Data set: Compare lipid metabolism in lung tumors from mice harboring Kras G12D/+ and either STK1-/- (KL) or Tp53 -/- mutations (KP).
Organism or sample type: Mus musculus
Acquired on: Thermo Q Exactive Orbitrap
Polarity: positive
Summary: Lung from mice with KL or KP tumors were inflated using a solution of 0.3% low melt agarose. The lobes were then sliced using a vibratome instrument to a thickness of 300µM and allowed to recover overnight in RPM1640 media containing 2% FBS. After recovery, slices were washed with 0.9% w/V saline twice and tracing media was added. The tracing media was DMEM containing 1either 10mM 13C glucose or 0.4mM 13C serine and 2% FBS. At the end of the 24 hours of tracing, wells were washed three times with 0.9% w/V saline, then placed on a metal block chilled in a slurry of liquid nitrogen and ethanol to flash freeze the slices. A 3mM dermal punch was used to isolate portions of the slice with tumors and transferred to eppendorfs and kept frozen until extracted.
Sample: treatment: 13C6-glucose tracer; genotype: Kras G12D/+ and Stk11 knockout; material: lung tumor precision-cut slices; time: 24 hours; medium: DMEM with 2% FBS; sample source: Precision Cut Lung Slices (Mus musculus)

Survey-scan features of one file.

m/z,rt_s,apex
1477.134,695,8.5e5
1504.144,695,7.3e5
1513.175,695,6.7e5
883.608,695,6.7e5
812.521,696,3.3e6
670.480,696,2.1e6
1510.083,696,1.9e6
1498.126,696,1.1e6
1451.198,696,7.5e5
745.496,696,6.8e5
1536.099,696,5.9e6
520.508,696,2.0e6
1434.050,696,1.5e6
1519.075,696,1.1e6
1453.204,696,8.9e5
865.578,697,1.7e6
1474.083,697,1.6e6
815.531,697,1.2e6
1496.119,697,1.0e6
868.589,697,8.3e5
748.548,697,6.7e5
655.565,698,4.5e6
915.594,698,2.6e6
1444.035,698,1.7e6
1445.178,698,1.5e6
657.572,698,1.1e6
1502.139,698,9.4e5
1494.053,698,1.2e6
935.631,699,1.2e6
918.604,699,1.0e6
814.983,699,7.5e5
776.542,699,7.0e5
747.562,699,5.3e6
714.541,699,3.3e6
771.563,699,3.2e6
738.540,699,2.6e6
1450.083,699,2.5e6
656.568,699,2.3e6
658.574,699,2.1e6
766.594,699,1.0e6
769.598,699,8.4e5
1470.089,699,8.2e5
779.538,699,8.2e5
799.547,699,7.4e5
930.790,699,7.2e5
664.490,700,5.8e6
720.495,700,5.4e6
880.584,700,4.3e6
899.779,700,4.1e6
791.531,700,3.7e6
894.754,700,3.3e6
932.621,700,3.0e6
736.583,700,2.2e6
1483.092,700,2.0e6
667.500,700,1.7e6
717.516,700,1.3e6
657.234,700,1.3e6
771.603,700,1.2e6
951.819,700,9.5e5
1586.115,700,8.8e5
726.506,700,7.2e5
927.811,700,6.8e5
608.560,700,5.8e6
777.563,700,4.7e6
800.610,700,2.2e6
818.568,700,2.0e6
678.543,700,1.9e6
1562.114,700,1.4e6
923.780,700,1.2e6
826.558,700,9.2e5
531.462,700,9.1e5
773.610,700,7.9e5
862.785,700,6.6e5
788.558,701,1.3e6
1463.166,701,1.2e6
1470.051,701,9.3e5
1462.163,701,7.5e5
1498.072,701,7.3e5
1566.129,701,6.8e5
740.522,701,5.9e6
536.503,701,3.5e6
767.530,701,3.5e6
1519.129,701,1.4e6
723.515,701,9.5e5
1543.131,701,9.0e5
543.547,702,5.4e6
518.492,702,4.5e6
1435.120,702,3.3e6
1448.117,702,2.5e6
1477.099,702,1.7e6
1509.107,702,1.6e6
1470.192,702,1.0e6
754.625,702,2.7e6
1428.040,702,1.2e6
1499.078,702,1.1e6
1547.104,702,9.7e5
1476.094,702,8.9e5
761.650,703,5.2e6
756.633,703,3.8e6
755.629,703,3.7e6
